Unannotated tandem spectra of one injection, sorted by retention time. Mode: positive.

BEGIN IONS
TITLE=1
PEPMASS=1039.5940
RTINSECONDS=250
480.276 86
481.280 26
496.271 33
498.280 24
514.283 100
515.286 24
516.294 43
536.265 23
1027.551 24
1029.569 79
1030.570 35
1031.588 100
1032.600 46
1033.596 27
END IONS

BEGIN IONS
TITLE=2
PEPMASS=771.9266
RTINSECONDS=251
460.248 8
462.264 20
463.268 6
478.259 19
479.262 6
480.275 100
481.278 27
482.278 7
496.270 57
497.273 15
498.284 26
514.280 50
515.284 15
516.292 12
END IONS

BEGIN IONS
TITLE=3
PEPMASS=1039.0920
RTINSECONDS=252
480.275 70
481.277 25
496.271 29
498.285 27
514.280 100
515.287 31
516.296 42
531.305 22
1027.558 25
1029.580 55
1030.577 41
1031.587 71
1032.594 33
1033.600 21
END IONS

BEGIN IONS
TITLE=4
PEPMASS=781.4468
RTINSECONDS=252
462.264 16
478.260 16
480.275 95
481.276 23
496.271 64
497.272 15
498.286 33
514.281 100
515.285 32
516.291 28
531.309 19
533.323 13
536.265 24
538.274 16
END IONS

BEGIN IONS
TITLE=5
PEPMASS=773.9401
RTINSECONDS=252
460.248 9
462.265 21
463.267 7
478.259 19
480.275 100
481.279 29
482.279 8
496.270 58
497.274 16
498.284 24
499.289 8
514.281 44
515.284 14
516.293 11
END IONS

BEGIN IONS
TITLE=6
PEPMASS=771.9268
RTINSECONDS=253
460.249 10
462.265 22
463.269 7
478.260 19
480.275 100
481.279 27
482.274 6
496.271 64
497.274 19
498.285 25
499.289 7
514.281 51
515.284 16
516.293 12
END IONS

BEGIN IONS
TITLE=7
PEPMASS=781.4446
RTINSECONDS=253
462.266 14
478.261 15
479.263 10
480.275 90
481.277 30
496.270 66
497.277 17
498.284 24
514.282 100
515.283 27
516.295 30
531.305 15
536.263 31
538.279 16
END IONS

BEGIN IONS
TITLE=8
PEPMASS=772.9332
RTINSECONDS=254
460.250 7
462.265 22
463.268 6
478.260 21
480.276 100
481.280 28
482.277 8
496.271 69
497.275 18
498.285 28
499.287 8
514.282 57
515.285 17
516.293 13
END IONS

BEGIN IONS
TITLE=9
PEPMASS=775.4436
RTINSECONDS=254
460.249 7
462.264 24
463.269 7
478.260 16
480.275 100
481.278 31
482.277 10
496.271 49
497.274 17
498.285 25
499.286 8
514.281 37
515.286 13
516.293 14
END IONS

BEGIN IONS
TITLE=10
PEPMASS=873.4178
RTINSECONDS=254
335.235 13
388.097 42
462.263 24
473.186 16
478.264 22
480.275 38
496.275 18
501.182 61
514.287 18
572.220 100
573.221 27
643.254 77
644.261 18
756.340 27
END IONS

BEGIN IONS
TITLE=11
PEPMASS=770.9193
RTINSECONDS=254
460.250 10
462.264 22
463.270 5
478.262 27
479.264 8
480.276 100
481.278 23
496.270 82
497.274 22
498.284 26
499.290 7
514.281 66
515.283 19
516.292 14
END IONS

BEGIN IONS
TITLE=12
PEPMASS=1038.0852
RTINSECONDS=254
480.274 100
481.278 43
482.279 32
496.269 47
498.285 37
514.280 93
515.285 27
516.292 43
531.307 38
1029.579 80
1030.579 48
1031.589 69
1032.593 39
1033.593 30
END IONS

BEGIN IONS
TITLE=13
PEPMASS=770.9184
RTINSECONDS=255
460.251 11
462.265 26
463.268 6
478.262 25
479.264 5
480.276 100
481.279 25
496.272 80
497.275 23
498.284 28
499.287 7
514.282 64
515.286 17
516.293 13
END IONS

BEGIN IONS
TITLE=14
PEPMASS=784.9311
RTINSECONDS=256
462.265 26
480.276 100
481.280 34
482.276 12
496.271 48
497.275 17
498.285 35
499.290 11
514.282 52
515.288 20
516.292 23
536.264 40
537.267 13
538.278 25
END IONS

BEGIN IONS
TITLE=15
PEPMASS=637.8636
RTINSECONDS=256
123.055 16
199.144 14
199.180 68
215.134 12
227.174 100
228.179 14
263.143 15
312.222 14
314.170 23
326.242 54
327.248 15
425.312 25
426.312 12
489.299 12
END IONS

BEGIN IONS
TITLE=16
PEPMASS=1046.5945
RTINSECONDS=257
480.277 65
481.274 21
496.269 63
498.282 23
514.280 100
515.289 36
516.293 39
531.306 38
532.297 34
533.311 25
536.265 26
1029.577 37
1030.585 21
1031.596 45
END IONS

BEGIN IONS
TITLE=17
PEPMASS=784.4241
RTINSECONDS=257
462.266 26
478.256 16
480.277 100
481.278 39
496.270 58
497.276 20
498.285 35
499.289 12
514.283 75
515.283 24
516.298 32
536.265 32
537.268 13
538.276 26
END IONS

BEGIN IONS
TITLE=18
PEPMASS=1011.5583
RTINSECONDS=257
335.236 8
460.251 12
462.264 11
478.259 21
480.276 49
481.280 17
482.282 10
496.270 100
497.276 31
498.282 19
514.280 38
515.284 7
516.285 8
538.273 7
END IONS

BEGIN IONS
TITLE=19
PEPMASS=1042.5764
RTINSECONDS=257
480.277 55
496.270 61
498.292 27
514.285 100
515.286 27
516.294 38
531.306 24
532.297 24
536.264 33
538.278 29
1029.576 37
1030.582 33
1031.591 70
1032.600 34
END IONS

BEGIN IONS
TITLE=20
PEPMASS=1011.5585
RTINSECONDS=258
319.150 4
460.250 7
462.264 21
478.258 17
479.269 7
480.274 37
481.274 12
482.282 4
496.269 100
497.271 32
498.284 19
499.282 5
514.286 19
515.284 4
END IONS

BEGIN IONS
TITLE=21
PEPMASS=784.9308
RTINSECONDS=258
462.266 22
478.258 14
480.276 100
481.277 30
482.278 10
496.272 63
497.273 23
498.285 28
499.286 10
514.280 47
515.290 18
516.294 26
536.263 41
538.276 39
END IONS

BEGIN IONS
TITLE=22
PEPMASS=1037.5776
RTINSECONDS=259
480.273 100
481.277 51
482.280 55
496.269 64
498.284 31
514.282 84
515.283 30
516.292 29
531.306 30
1029.571 68
1030.569 31
1031.587 62
1032.601 46
1033.589 39
END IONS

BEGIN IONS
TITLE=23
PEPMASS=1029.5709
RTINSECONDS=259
460.250 8
462.264 19
478.260 24
479.263 7
480.275 72
481.278 18
496.270 100
497.275 28
498.283 22
499.287 5
514.281 65
515.284 20
516.289 10
1029.575 7
END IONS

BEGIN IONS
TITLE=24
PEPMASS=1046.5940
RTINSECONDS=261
480.275 37
496.272 100
497.276 35
514.281 61
515.287 28
516.296 26
531.308 42
532.302 23
533.316 25
536.262 33
1011.572 18
1029.575 21
1030.585 20
1031.577 19
END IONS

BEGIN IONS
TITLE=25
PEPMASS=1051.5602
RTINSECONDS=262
480.274 52
496.270 100
497.274 63
498.281 60
514.280 64
515.284 24
516.289 36
518.255 38
531.311 24
533.328 25
536.266 100
537.265 22
538.279 50
1031.586 30
END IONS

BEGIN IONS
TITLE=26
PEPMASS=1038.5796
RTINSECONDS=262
480.277 27
481.274 14
496.270 100
497.277 40
498.274 14
514.280 45
516.294 24
518.247 16
523.339 15
531.311 21
536.257 26
1011.557 15
1029.576 15
1031.591 16
END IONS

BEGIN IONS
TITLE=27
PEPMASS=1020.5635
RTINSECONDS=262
464.280 18
465.281 9
480.277 42
481.279 16
482.287 8
496.272 100
497.270 29
498.281 29
499.286 17
500.306 12
514.282 19
515.279 13
516.300 14
1016.600 9
END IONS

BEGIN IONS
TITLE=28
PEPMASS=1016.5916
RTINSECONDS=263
462.265 21
464.281 71
465.285 19
478.261 20
480.276 65
481.277 24
482.288 22
483.291 8
496.271 100
497.274 34
498.284 31
499.289 13
514.285 25
516.296 9
END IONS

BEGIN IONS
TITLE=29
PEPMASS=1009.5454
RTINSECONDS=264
126.022 4
460.251 8
462.267 11
464.280 23
465.280 7
478.262 24
479.267 5
480.275 15
482.299 4
496.271 100
497.274 23
498.282 11
514.285 16
516.295 4
END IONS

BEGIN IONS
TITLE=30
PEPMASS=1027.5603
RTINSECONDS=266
460.248 10
462.265 98
463.270 22
464.276 15
478.261 21
480.275 93
481.279 20
496.271 28
497.273 9
498.286 100
499.290 21
514.281 19
516.297 54
517.302 12
END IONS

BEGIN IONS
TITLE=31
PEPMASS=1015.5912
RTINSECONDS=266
337.250 7
462.265 100
463.269 30
464.278 23
478.261 10
480.276 78
481.278 22
482.282 8
496.270 13
498.286 61
499.290 16
514.282 7
516.296 28
517.299 8
END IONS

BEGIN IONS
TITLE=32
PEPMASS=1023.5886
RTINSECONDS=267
462.263 26
464.278 11
480.274 39
481.280 14
496.271 18
498.286 63
499.291 23
500.292 12
514.281 19
516.297 100
517.302 27
1015.594 42
1016.598 29
1017.595 11
END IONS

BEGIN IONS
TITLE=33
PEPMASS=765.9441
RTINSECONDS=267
337.252 8
462.265 100
463.267 29
464.276 27
465.280 6
480.276 78
481.280 25
482.277 8
496.273 5
498.287 66
499.290 22
500.289 7
516.297 40
517.300 11
END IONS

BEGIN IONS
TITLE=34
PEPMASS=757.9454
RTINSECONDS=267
337.254 7
462.264 73
463.269 30
464.280 100
465.280 24
466.284 7
480.277 43
481.281 9
482.290 17
498.285 45
499.291 13
500.296 14
501.304 6
516.297 22
END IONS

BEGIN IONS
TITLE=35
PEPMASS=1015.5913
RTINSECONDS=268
337.250 9
462.264 100
463.268 29
464.275 18
465.277 4
480.275 75
481.278 22
482.280 6
496.269 4
498.285 57
499.288 18
500.290 5
516.297 30
517.301 7
END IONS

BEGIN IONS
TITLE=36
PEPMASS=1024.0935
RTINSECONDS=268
462.266 22
463.267 8
480.275 38
481.280 10
498.288 67
499.291 20
500.289 8
516.297 100
517.298 29
518.292 8
1013.577 7
1015.599 48
1016.600 28
1017.592 14
END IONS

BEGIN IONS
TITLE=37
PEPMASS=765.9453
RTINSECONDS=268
337.250 9
462.265 100
463.269 28
464.275 19
465.280 5
480.276 67
481.277 20
482.281 8
498.286 63
499.289 22
500.288 6
516.295 38
517.301 12
518.295 4
END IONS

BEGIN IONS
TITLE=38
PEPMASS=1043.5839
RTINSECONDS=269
462.263 24
480.273 23
481.281 10
498.286 51
499.290 14
516.297 63
517.301 19
533.325 31
534.325 9
538.279 18
1031.589 100
1032.596 69
1033.593 37
1034.592 15
END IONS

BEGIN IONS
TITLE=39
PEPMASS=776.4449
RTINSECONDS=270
337.250 10
462.265 100
463.268 32
464.266 9
465.268 2
480.275 66
481.278 19
482.276 6
498.285 64
499.289 19
500.288 6
516.297 34
517.298 12
518.297 4
END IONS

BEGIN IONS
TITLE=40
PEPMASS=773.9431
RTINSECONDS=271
337.251 8
338.254 3
462.265 100
463.268 29
464.267 7
480.276 76
481.280 23
482.277 6
498.287 72
499.290 23
500.287 7
516.296 40
517.299 11
518.300 4
END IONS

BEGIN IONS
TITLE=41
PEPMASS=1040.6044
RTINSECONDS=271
462.266 15
480.279 20
498.288 30
499.291 13
516.297 48
517.303 14
518.298 8
533.326 29
534.330 9
538.283 9
1031.592 100
1032.596 56
1033.596 24
1034.607 8
END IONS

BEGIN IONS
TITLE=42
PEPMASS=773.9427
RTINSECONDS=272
337.251 8
338.254 2
462.265 100
463.268 31
464.266 9
480.276 77
481.279 22
482.277 6
498.287 70
499.288 19
500.290 6
516.296 38
517.301 10
518.297 4
END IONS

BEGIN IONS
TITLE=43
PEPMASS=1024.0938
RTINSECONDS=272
462.269 26
463.263 8
480.277 39
481.281 14
482.286 9
498.288 100
499.293 24
500.291 9
516.297 86
517.302 29
518.298 10
1015.597 41
1016.600 22
1017.596 15
END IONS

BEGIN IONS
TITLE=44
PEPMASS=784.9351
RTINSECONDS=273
337.249 10
462.266 74
463.270 15
480.278 61
481.281 23
498.286 63
499.289 11
516.297 40
517.302 12
520.272 9
533.335 10
538.280 100
539.282 35
540.280 8
END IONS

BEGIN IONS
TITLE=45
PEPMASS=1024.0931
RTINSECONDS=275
462.261 31
463.284 7
464.275 6
480.277 59
481.276 9
498.286 95
499.291 19
500.288 9
516.297 100
517.299 15
518.298 12
1015.600 41
1016.598 28
1017.599 10
END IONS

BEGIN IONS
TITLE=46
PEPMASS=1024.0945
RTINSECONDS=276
462.267 26
463.278 7
480.277 42
481.275 11
498.287 100
499.291 14
500.286 10
516.298 94
517.300 25
518.308 8
533.322 7
1015.593 38
1016.601 29
1017.600 10
END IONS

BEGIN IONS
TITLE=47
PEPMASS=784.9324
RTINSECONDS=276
337.252 9
462.265 70
463.269 25
464.271 14
480.278 53
481.281 24
498.286 63
499.284 17
516.295 36
517.307 12
520.271 12
538.280 100
539.282 26
540.280 8
END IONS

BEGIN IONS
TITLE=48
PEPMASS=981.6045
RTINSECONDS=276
337.254 12
430.296 6
462.264 100
463.268 25
464.270 12
480.277 75
481.276 20
482.278 7
498.289 55
499.288 12
500.289 4
516.300 32
517.301 5
518.292 4
END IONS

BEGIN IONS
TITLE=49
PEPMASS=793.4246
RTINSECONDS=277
337.248 14
462.263 100
463.262 33
464.269 12
480.277 75
481.274 18
498.283 56
499.288 22
516.300 45
518.305 12
533.322 20
538.281 75
539.286 16
554.258 11
END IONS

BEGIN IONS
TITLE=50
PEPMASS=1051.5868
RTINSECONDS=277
462.270 17
480.273 31
498.286 61
499.287 19
516.297 67
517.296 23
518.293 8
533.324 62
534.326 25
538.279 27
1031.587 100
1032.591 63
1033.597 35
1034.604 13
END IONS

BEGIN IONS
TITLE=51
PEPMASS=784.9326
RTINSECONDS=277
337.250 9
462.265 52
463.269 30
464.269 8
480.277 47
481.280 10
498.287 45
499.292 24
516.298 34
520.266 6
537.387 6
538.281 100
539.283 27
540.283 10
END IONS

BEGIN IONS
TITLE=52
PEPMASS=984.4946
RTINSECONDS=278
337.251 10
387.209 3
462.265 100
463.267 29
464.273 11
480.275 57
481.276 16
482.276 6
483.290 2
498.286 47
499.288 16
500.314 2
516.296 22
517.301 3
END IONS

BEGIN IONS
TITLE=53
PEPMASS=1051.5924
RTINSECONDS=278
462.266 22
480.274 23
498.285 50
499.291 17
516.298 75
517.301 28
533.322 60
534.327 23
535.331 11
538.279 17
1031.589 100
1032.593 59
1033.592 38
1034.589 16
END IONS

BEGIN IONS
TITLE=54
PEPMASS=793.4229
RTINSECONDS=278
337.250 21
462.264 100
463.271 44
464.275 28
480.277 93
481.278 36
498.281 91
499.301 30
500.276 18
516.293 64
517.301 14
533.324 20
538.282 88
539.282 13
END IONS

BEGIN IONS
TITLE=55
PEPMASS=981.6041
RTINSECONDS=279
337.249 8
446.286 4
447.293 3
462.264 100
463.267 27
464.267 8
480.275 66
481.279 18
482.279 4
498.285 46
499.288 15
500.288 4
516.297 25
517.299 7
END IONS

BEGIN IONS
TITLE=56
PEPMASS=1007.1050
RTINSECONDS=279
462.264 23
463.266 12
464.277 9
480.272 30
481.272 12
498.283 62
499.283 17
516.295 100
517.299 26
518.296 13
538.278 10
979.591 8
981.602 16
982.615 11
END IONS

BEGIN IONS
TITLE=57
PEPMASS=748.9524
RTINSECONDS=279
337.250 13
446.282 8
462.263 100
463.268 32
464.284 15
480.275 81
481.278 24
482.271 6
498.288 80
499.288 21
500.293 7
516.297 32
517.302 7
518.302 6
END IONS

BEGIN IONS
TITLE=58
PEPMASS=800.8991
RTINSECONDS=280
337.249 10
355.268 11
373.273 24
374.286 8
462.266 100
463.270 28
464.271 21
480.276 78
481.275 23
482.274 8
498.284 64
499.289 18
516.298 34
517.300 11
END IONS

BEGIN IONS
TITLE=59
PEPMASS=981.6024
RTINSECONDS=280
337.252 9
446.289 15
462.264 100
463.269 31
464.294 16
465.300 5
480.275 67
481.281 21
482.280 6
498.287 53
499.288 15
500.287 4
516.296 26
517.301 7
END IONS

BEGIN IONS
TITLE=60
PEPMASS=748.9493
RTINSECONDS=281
337.249 10
446.287 13
462.264 100
463.268 30
464.273 15
464.298 19
480.273 54
481.277 20
482.277 6
498.284 58
499.286 13
500.277 7
516.299 33
517.304 7
END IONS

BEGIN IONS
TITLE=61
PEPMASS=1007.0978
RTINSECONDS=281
462.263 30
463.259 12
464.274 16
480.213 10
480.275 65
481.288 17
498.286 65
499.288 17
511.277 9
516.297 100
517.298 17
538.284 9
979.575 11
981.606 19
END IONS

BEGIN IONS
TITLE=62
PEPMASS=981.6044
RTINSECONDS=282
227.143 4
337.247 13
446.289 13
447.289 4
462.265 100
463.269 26
464.275 15
480.275 65
481.279 24
482.283 6
498.286 37
499.292 20
500.292 9
516.294 15
END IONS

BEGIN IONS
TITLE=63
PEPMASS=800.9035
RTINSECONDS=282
337.248 12
462.265 100
463.262 28
464.272 11
480.275 41
481.280 12
482.278 15
498.285 55
499.296 16
516.296 20
517.294 7
533.320 7
539.283 11
551.195 8
END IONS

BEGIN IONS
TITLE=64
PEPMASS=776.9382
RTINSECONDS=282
337.250 13
462.264 100
463.267 35
464.270 9
465.273 3
480.275 76
481.280 21
482.278 9
498.285 63
499.288 22
500.287 8
516.296 37
517.299 10
538.279 8
END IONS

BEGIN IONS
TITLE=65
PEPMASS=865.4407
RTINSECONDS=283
142.086 12
181.093 18
256.128 27
280.166 27
298.173 17
426.237 11
436.216 100
437.216 12
454.233 18
462.265 31
463.265 13
535.286 82
536.282 34
553.295 13
END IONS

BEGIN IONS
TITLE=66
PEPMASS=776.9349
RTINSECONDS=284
337.250 12
462.265 100
463.267 32
464.268 14
480.276 67
481.279 23
482.279 6
498.286 57
499.290 25
500.291 7
516.297 33
517.300 13
518.301 4
538.280 8
END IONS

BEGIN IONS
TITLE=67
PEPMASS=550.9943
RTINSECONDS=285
86.097 33
131.084 100
147.115 42
151.078 38
159.079 65
319.237 33
337.243 42
462.270 85
463.261 31
499.275 35
501.314 38
537.363 34
543.386 60
548.312 31
END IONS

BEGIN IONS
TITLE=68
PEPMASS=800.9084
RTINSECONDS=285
337.250 9
387.215 6
462.266 100
463.271 28
464.269 12
465.276 7
480.275 66
481.275 13
498.286 51
499.288 16
516.295 22
534.318 6
538.276 7
551.215 6
END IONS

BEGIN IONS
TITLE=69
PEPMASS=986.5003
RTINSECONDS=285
337.249 18
462.266 100
463.265 60
464.275 47
480.272 70
481.276 23
498.284 76
499.289 27
516.295 40
517.301 23
538.278 23
572.222 18
643.246 33
756.335 27
END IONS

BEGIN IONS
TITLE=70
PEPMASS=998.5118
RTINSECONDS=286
337.251 10
462.264 100
463.270 27
464.272 19
465.282 5
480.274 67
481.280 21
482.285 9
498.287 46
499.287 11
500.292 5
516.298 17
517.298 5
538.277 3
END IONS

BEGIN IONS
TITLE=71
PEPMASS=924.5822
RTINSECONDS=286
337.252 12
462.266 97
463.266 20
464.272 11
465.265 5
480.274 52
481.280 12
482.278 6
498.287 36
499.289 9
516.296 22
517.299 8
922.011 100
923.015 23
END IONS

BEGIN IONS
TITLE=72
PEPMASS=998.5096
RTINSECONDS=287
307.186 2
337.251 10
338.257 2
462.265 100
463.268 32
464.272 11
480.275 71
481.279 21
482.279 5
498.286 50
499.288 14
500.286 5
516.296 22
517.301 6
END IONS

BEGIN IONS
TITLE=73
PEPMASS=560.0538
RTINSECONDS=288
84.083 15
86.097 30
104.053 13
129.102 43
136.074 52
175.118 50
183.112 36
201.122 100
229.117 60
230.116 13
260.137 22
337.249 11
405.208 26
518.290 43
END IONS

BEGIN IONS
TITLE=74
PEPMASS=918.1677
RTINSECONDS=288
229.150 17
319.234 17
337.249 29
462.264 100
463.274 25
480.273 69
498.288 74
516.305 25
746.079 33
746.396 51
746.740 17
747.044 19
747.404 16
868.447 18
END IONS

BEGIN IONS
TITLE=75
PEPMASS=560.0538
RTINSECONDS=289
86.097 56
104.053 12
129.103 68
136.076 72
175.119 25
183.113 15
201.122 100
202.126 12
229.118 64
260.143 25
405.209 23
462.269 9
518.291 51
519.307 9
END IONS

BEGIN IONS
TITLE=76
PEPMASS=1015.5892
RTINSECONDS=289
442.294 14
460.301 17
462.266 100
463.269 32
464.280 14
478.313 14
480.275 100
481.280 31
496.325 28
497.329 14
498.287 96
499.291 32
516.298 53
517.301 14
END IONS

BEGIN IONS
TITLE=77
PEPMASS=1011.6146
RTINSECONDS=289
442.294 25
460.302 27
461.306 14
462.267 100
463.268 23
464.280 13
478.316 34
480.276 83
481.278 20
496.325 54
497.333 14
498.288 97
499.291 19
516.298 38
END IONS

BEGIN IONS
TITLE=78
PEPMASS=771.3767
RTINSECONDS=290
180.101 63
303.168 61
304.174 12
305.179 9
319.240 11
337.251 27
356.133 27
462.266 100
463.267 27
464.274 11
480.279 40
481.280 9
498.285 19
516.299 8
END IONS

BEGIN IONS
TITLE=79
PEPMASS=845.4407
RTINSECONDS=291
213.160 20
219.132 77
242.149 24
329.178 13
330.165 15
343.195 15
347.193 39
462.265 76
463.269 19
480.276 100
498.287 66
516.301 73
688.371 54
689.374 24
END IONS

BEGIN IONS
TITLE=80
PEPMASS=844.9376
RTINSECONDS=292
173.127 12
213.159 12
219.133 100
242.156 12
347.190 63
460.270 17
462.265 57
470.240 20
480.275 62
498.283 42
516.294 46
688.379 63
689.369 19
844.942 18
END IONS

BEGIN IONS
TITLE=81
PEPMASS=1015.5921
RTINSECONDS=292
337.252 14
460.292 5
462.266 100
463.269 30
464.275 24
480.276 76
481.278 27
482.278 10
498.287 93
499.290 32
500.298 8
516.299 37
517.301 11
538.282 6
END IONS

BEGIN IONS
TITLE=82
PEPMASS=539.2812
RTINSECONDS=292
136.077 7
148.004 100
149.005 5
337.245 5
359.229 7
377.245 6
395.251 12
396.257 5
413.266 21
414.264 7
484.247 18
485.245 5
486.256 6
502.254 14
END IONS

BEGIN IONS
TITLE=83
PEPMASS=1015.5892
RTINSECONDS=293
337.253 10
462.266 100
463.269 27
464.281 21
480.277 70
481.282 27
482.282 11
498.288 86
499.286 21
500.292 10
516.297 31
517.301 17
520.270 6
538.280 7
END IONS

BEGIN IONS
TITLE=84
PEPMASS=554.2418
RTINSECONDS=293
148.003 17
162.057 7
197.084 10
230.158 13
337.253 11
357.280 8
359.233 7
484.250 9
484.305 7
502.257 17
518.214 9
520.267 8
536.238 15
554.243 100
END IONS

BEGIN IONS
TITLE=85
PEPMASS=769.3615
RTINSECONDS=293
180.101 55
181.104 6
291.169 7
303.169 100
304.171 22
305.182 5
356.128 10
462.266 26
463.272 6
468.249 8
479.199 21
480.271 10
481.279 5
498.286 4
END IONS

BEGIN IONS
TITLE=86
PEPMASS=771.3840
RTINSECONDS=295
180.101 91
181.108 10
291.170 7
303.169 100
304.172 20
305.179 9
337.251 7
356.134 12
462.267 30
463.267 6
464.275 6
479.203 18
480.274 16
498.290 10
END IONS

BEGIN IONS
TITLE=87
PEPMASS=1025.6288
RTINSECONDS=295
456.301 28
462.265 67
463.263 27
464.274 21
474.319 45
480.277 76
481.293 17
492.333 48
493.327 19
498.283 69
510.346 100
511.342 31
516.295 41
538.282 25
END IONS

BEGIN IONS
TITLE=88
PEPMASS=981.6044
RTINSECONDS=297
412.283 70
413.287 18
430.292 74
431.298 26
448.304 53
449.308 15
462.264 40
463.269 11
466.315 100
467.317 22
480.276 34
498.287 36
499.287 15
516.296 19
END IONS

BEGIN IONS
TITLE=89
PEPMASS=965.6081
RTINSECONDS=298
337.248 10
412.281 100
413.283 31
430.293 96
431.293 29
448.302 46
449.306 18
462.267 10
466.314 78
467.317 20
480.272 19
488.297 8
498.287 58
499.291 11
END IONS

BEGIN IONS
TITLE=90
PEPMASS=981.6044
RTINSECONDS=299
412.283 59
413.288 15
430.294 69
431.295 19
448.302 51
462.264 45
463.267 20
464.278 18
466.315 100
467.316 26
480.277 47
498.285 52
516.301 26
517.294 16
END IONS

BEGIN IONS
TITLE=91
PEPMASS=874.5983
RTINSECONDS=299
337.250 23
338.256 8
355.266 9
356.263 4
412.283 100
413.283 35
414.292 6
430.293 87
431.296 31
448.303 46
449.303 6
466.192 18
466.313 41
467.321 13
END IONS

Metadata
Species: Mus musculus
Mass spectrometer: maXis 4G
Study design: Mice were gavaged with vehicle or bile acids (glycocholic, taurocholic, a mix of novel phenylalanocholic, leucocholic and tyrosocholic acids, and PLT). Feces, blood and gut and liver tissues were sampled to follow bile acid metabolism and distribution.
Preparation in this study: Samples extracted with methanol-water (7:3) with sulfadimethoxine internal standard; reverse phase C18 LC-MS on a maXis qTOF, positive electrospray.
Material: ileum
Extract: methanol-water (7:3)
Treatment: vehicle
Project: Bile acids gavage experiment
MassIVE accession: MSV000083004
